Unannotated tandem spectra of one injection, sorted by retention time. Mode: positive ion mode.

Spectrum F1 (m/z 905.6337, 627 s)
164.0061	175
166.1337	203
177.1172	183
306.8137	170
308.8247	167
669.3654	185
799.2629	160
825.7701	160
903.6191	309
905.6357	999

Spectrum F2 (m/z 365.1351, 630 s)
168.0531	905
183.1909	749
184.1920	999
218.0754	624
231.0928	952
251.2383	609
349.3209	812
360.7577	718
363.1556	656
363.3466	687

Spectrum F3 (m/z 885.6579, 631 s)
133.0890	170
175.1331	199
261.0733	112
415.8002	110
420.8297	119
422.2215	163
427.0512	132
551.4897	135
558.3878	119
885.6525	999

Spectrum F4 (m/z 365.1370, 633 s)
107.0839	658
126.9778	694
158.9693	658
159.8352	823
160.1092	681
162.0489	999
163.0734	764
225.0233	729
363.1782	705
363.3421	740

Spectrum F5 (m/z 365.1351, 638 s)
152.0848	999
162.0516	722
197.0405	815
199.0576	630
208.1339	599
231.1383	815
237.0999	615
279.1539	645
347.2967	815
349.3122	860

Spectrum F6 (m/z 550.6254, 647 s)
99.0843	107
101.0629	103
235.0956	93
336.2452	102
355.2464	88
429.3030	84
535.4108	91
547.4761	140
548.3769	143
550.6269	999

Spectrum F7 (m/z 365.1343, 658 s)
140.9575	985
145.1013	785
172.0868	999
183.1923	685
244.0060	699
265.0768	628
324.3274	571
350.3222	557
355.7832	557
365.1352	956

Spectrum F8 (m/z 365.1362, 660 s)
105.0426	506
130.1626	558
181.1722	480
183.8039	532
184.2138	791
291.1545	999
305.1586	597
324.9656	675
347.1822	545
349.3301	402

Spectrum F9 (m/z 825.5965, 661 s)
61.9011	170
128.0416	189
193.1092	177
221.1542	156
391.2745	154
477.3203	999
478.3149	310
495.8403	168
744.5486	161
821.6075	229

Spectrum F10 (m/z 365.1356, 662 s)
142.9305	539
165.0796	999
184.1624	920
201.1667	745
253.2180	777
274.1907	523
307.0852	571
310.1479	841
327.1766	618
352.3944	602

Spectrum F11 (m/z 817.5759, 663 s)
84.0904	188
132.0378	166
222.1185	191
223.8818	212
248.1658	229
258.1669	174
705.4491	171
814.5267	290
815.5338	282
817.5844	999

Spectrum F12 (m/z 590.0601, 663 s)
116.0796	137
117.0971	145
157.0994	110
199.1274	194
233.1744	135
521.2179	116
554.3807	135
587.5410	999
588.3824	139
588.5433	300

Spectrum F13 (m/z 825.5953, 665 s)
87.0473	121
377.1954	109
477.3175	999
478.3269	190
480.3265	113
534.4027	155
617.5066	135
821.5884	172
823.5290	208
823.6084	126

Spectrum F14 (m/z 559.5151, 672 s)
176.0707	145
244.1611	139
319.3238	172
343.3139	136
471.2950	172
499.5599	152
515.3146	297
556.4420	181
557.4406	324
559.5183	999

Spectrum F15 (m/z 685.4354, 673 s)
166.0874	158
216.9436	170
526.5433	149
598.9068	165
615.4897	185
617.5141	290
618.5115	174
619.5023	214
683.4298	225
685.4297	999

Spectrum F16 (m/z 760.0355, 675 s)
157.1216	999
177.1189	462
186.1217	475
206.1558	512
267.2280	475
380.2492	555
591.5352	469
615.4952	561
618.5262	549
756.4966	765

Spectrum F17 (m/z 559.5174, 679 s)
77.0076	241
226.9445	203
317.9265	238
407.4305	210
480.2458	224
514.9221	231
516.3260	231
557.4565	283
557.4628	259
559.5181	999

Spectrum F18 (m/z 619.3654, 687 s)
176.0599	145
275.1914	145
384.3633	118
408.7782	145
421.2390	138
457.3983	122
616.5671	127
617.4016	161
617.4425	134
619.3627	999

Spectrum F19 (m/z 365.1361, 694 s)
90.9781	759
116.0582	786
124.1129	893
183.1841	999
184.1810	932
247.1272	693
293.1857	866
347.1738	666
363.1551	693
363.3218	799

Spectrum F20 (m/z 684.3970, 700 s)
149.0861	211
223.1276	211
225.1073	277
239.1610	216
299.1467	231
355.1696	606
359.1299	999
361.1278	326
429.2083	542
431.2097	307

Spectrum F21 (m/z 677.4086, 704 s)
107.9702	140
282.0346	154
288.9877	143
313.2016	190
341.3471	143
380.2564	129
389.2364	125
395.2602	170
612.9715	125
677.4067	999

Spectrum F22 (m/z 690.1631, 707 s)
225.0445	611
301.0605	661
355.0679	805
357.0677	818
359.0261	815
360.0293	692
361.0272	999
430.0921	618
431.0861	966
432.0887	641

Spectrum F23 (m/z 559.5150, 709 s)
132.0998	256
158.0230	240
158.9641	272
177.0855	252
313.1558	256
352.8090	252
457.2776	260
557.4254	431
557.5114	324
559.5142	999

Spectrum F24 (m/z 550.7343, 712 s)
125.1275	72
200.9862	69
271.0274	67
326.3638	74
327.2983	77
530.9308	68
548.4488	80
548.5674	135
548.6304	87
550.7368	999

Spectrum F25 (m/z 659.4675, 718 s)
137.1352	113
139.0508	115
210.1185	117
216.1609	129
495.3135	121
525.7621	123
554.3703	121
593.1252	141
657.5759	145
659.4706	999

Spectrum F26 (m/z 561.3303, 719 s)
173.0883	146
176.0646	144
270.1715	155
283.1188	148
480.0960	146
515.3233	153
516.3240	231
559.3881	655
559.5304	316
561.3286	999

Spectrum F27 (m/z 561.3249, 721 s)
187.1475	196
285.1379	389
293.1525	204
296.9016	185
493.2983	193
530.1907	201
558.5052	201
559.3839	493
559.5196	613
561.3254	999

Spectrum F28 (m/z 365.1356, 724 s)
148.9287	608
149.0209	782
172.0345	753
183.1948	709
187.0028	739
219.1537	739
229.0090	970
275.0565	739
320.0986	999
363.1588	840

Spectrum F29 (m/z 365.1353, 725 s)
160.8694	415
183.1869	999
184.1724	435
194.1712	554
228.2339	415
239.0815	900
299.2042	406
323.3869	495
324.3779	495
347.1670	425

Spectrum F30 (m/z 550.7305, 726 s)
89.0749	104
213.1533	125
216.2032	102
355.2728	101
357.2211	102
358.2281	102
360.0403	109
420.4464	101
481.5257	101
550.7328	999

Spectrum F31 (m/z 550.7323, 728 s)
175.9829	87
176.0960	130
227.1790	84
329.0968	83
357.2209	78
435.4915	84
441.4029	79
483.3605	92
547.4471	123
550.7346	999

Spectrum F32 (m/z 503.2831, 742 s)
201.1243	115
252.8795	152
355.2398	109
371.1562	292
443.3471	113
457.2715	274
458.2753	131
501.1899	169
501.3514	237
503.2802	999

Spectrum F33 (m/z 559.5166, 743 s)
90.9785	512
147.1757	478
157.1300	504
158.9618	495
222.9824	478
226.9506	564
323.3019	598
515.3151	999
556.3787	735
557.4382	982

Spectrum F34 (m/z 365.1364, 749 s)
123.0873	656
149.1324	805
156.0967	895
184.8870	716
209.0779	805
225.0609	820
226.9527	999
230.0297	745
305.1505	775
363.1887	745

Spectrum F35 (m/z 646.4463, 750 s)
117.0917	655
200.1266	546
233.1747	588
273.1844	596
291.2104	999
313.1954	596
447.2932	563
587.5406	546
643.5588	688
644.4993	797

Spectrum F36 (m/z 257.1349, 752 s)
130.0644	93
133.0522	102
146.0610	234
147.0688	418
167.0737	92
175.0627	999
175.0882	133
185.9659	83
186.0526	178
188.0727	224

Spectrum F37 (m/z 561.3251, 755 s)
107.9679	182
191.0974	170
215.1152	172
276.2615	162
484.3531	155
489.2612	155
515.3168	209
559.3792	638
559.5168	579
561.3240	999

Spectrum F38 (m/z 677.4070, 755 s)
99.0785	162
115.0710	176
266.1687	226
379.7479	250
490.7001	155
640.4042	181
663.4445	195
675.4223	435
675.5393	193
677.4080	999

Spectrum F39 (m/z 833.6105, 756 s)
177.1042	111
190.9194	123
260.1615	145
268.0966	128
285.0993	132
452.9725	110
507.1615	111
727.3030	111
831.5967	685
833.6124	999

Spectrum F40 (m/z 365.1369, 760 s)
134.0240	525
183.1823	999
184.1656	787
243.0979	434
252.8582	293
273.0439	383
298.3564	555
305.1523	596
324.3303	747
365.1408	343

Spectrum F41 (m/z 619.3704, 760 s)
158.9719	175
198.0861	219
242.8500	183
246.0545	208
276.9470	200
329.9521	194
478.8625	205
615.3571	203
617.3944	228
619.3717	999

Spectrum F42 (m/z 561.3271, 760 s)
135.0108	151
158.9845	181
186.9738	172
234.9597	165
301.2097	156
364.8963	160
558.4346	197
559.3790	799
559.5186	850
561.3270	999

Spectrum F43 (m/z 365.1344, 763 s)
162.9942	999
183.1869	749
183.2084	819
184.8885	638
194.9613	652
207.0538	943
243.7762	708
323.1184	805
324.3261	791
362.2013	638

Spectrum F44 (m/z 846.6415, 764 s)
87.0457	236
182.1852	160
235.1636	154
306.2363	138
354.8997	149
842.6603	196
843.5404	154
844.5222	180
844.5684	343
846.6454	999

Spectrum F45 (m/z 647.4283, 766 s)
186.1230	330
216.9203	222
287.1835	159
349.7514	166
390.2661	159
438.2949	171
597.4174	159
645.4224	166
645.4903	536
647.4341	999

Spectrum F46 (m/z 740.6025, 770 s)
197.0778	267
239.0545	999
240.0568	570
257.0645	570
369.1825	418
468.2065	252
633.4263	379
664.9132	263
737.5022	364
738.5195	303

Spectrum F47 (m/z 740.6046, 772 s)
149.0570	494
164.0076	562
169.0599	279
177.0598	290
196.1098	264
221.0445	283
239.0533	999
257.0605	298
369.1806	336
738.4841	347

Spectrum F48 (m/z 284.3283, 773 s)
146.0591	375
147.0688	104
164.0361	118
175.0613	314
175.0880	122
186.0546	999
188.0699	190
202.0919	172
229.1441	105
284.3320	143

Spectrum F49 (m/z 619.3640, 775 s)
90.0661	160
190.0428	151
218.9176	171
241.0360	153
355.3580	164
574.3496	171
583.3989	158
617.4131	153
617.4589	272
619.3605	999

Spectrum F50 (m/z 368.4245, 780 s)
110.9023	58
132.9855	48
160.1116	52
184.1693	45
261.9215	45
262.7812	46
324.3262	180
324.3722	50
325.3309	53
368.4240	999

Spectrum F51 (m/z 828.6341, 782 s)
141.1586	119
157.1223	139
217.1403	129
349.2264	129
368.2657	180
391.2827	431
584.4838	127
631.0131	121
826.7653	127
828.6360	999

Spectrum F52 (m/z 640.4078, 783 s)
87.0455	334
139.0336	330
164.9340	315
189.1186	359
302.9605	301
319.9676	388
355.3299	291
428.4806	315
638.6047	606
640.4100	999

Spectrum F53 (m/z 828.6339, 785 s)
99.0749	88
119.0981	81
152.1122	92
254.1429	109
267.1541	111
391.2802	451
392.2822	101
576.4354	87
760.4689	172
828.6348	999

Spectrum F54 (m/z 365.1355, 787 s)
90.9783	661
123.0767	739
149.1354	791
158.9660	818
161.0184	675
163.0707	700
174.0118	882
199.9732	636
278.7060	636
365.1314	999

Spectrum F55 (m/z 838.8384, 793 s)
158.9627	174
226.9518	999
227.9542	170
294.9453	269
362.9239	697
430.9108	667
498.9012	309
537.4869	451
538.4876	170
566.8862	178

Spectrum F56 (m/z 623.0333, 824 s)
199.2175	755
388.9773	612
413.2634	882
471.9004	579
505.2019	587
550.2285	713
583.9930	562
606.7951	571
619.2130	663
623.0330	999

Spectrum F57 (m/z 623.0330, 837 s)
273.0268	575
340.2533	610
390.8498	654
403.3717	575
408.6591	592
413.9659	769
485.6673	575
485.7724	663
540.0039	999
623.0302	619

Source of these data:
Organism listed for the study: Homo sapiens
Acquired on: maXis
Preparation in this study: Isolates grown on Todd Hewitt agar plates, extracted and analyzed by LC-MS on a maXis qTOF.
Project: CF Strains Todd Hewitt Agar
